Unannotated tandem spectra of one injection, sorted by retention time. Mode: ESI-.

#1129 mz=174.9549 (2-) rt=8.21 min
strong (>30%): 146.9598
medium (5-30%): 118.9648 174.9549
weak (<5%): 54.6602 116.9270

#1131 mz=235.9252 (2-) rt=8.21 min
strong (>30%): 87.9239 102.9474 103.9188 146.9375
medium (5-30%): 88.9316 90.9475 104.9268 105.9347 106.9423 123.9449 145.9296 164.9298 190.9275
weak (<5%): 63.9705 69.8476 89.1763 129.9564 202.9867 252.0316

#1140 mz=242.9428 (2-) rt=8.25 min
strong (>30%): 146.9598 174.9548
weak (<5%): 71.2505 118.9646 149.3883

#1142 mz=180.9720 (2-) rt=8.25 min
strong (>30%): 92.9924 112.9842 136.9822
medium (5-30%): 180.9722
weak (<5%): 57.1251 57.1280 65.3829 66.7666 71.3859 92.9183 136.9080 144.9082 152.9156

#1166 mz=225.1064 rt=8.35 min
strong (>30%): 137.0342 225.1063
medium (5-30%): 152.0450 182.1002
weak (<5%): 107.0360 122.0228 152.0568 153.0615 178.0238 207.0961

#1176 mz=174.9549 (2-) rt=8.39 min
strong (>30%): 146.9598
medium (5-30%): 118.9648 174.9551
weak (<5%): 54.6617 116.9272

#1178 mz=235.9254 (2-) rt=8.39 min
strong (>30%): 87.9239 103.9188 146.9370
medium (5-30%): 88.9315 101.9395 102.9473 104.9266 105.9340 106.9426 123.9450 164.9299 190.9261
weak (<5%): 50.4851 68.4118 79.4653 80.2893 145.9295 180.5228 185.6929 202.8113

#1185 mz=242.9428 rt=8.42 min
strong (>30%): 146.9598 174.9548
weak (<5%): 55.0123 118.9648 225.8656

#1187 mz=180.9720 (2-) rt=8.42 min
strong (>30%): 92.9924 112.9841 136.9822
medium (5-30%): 180.9721
weak (<5%): 50.1652 50.2497 78.9576 92.9178 93.1358 147.4266 152.9167

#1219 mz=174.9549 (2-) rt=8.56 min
strong (>30%): 146.9598
medium (5-30%): 118.9648 174.9548
weak (<5%): 54.6606 116.9274

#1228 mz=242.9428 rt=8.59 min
strong (>30%): 146.9598 174.9548
weak (<5%): 85.9434 118.9649 155.1420 209.1895

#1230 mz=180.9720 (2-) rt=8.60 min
strong (>30%): 92.9923 112.9842 136.9823
medium (5-30%): 180.9722
weak (<5%): 53.4385 57.1276 65.2269 65.3821 65.3859 76.0527 81.7691 92.9186

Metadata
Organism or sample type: Homo sapiens
Acquired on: Thermo Q Exactive HF hybrid Orbitrap
Method: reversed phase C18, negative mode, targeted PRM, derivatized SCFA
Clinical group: no peanut allergy
Material: stool
Time: mid-childhood
Sample: chromatography: Reversed phase; Acquity BEH C18 (150 x 2mm, 1.7um); treatment: control_mid-childhood
Project: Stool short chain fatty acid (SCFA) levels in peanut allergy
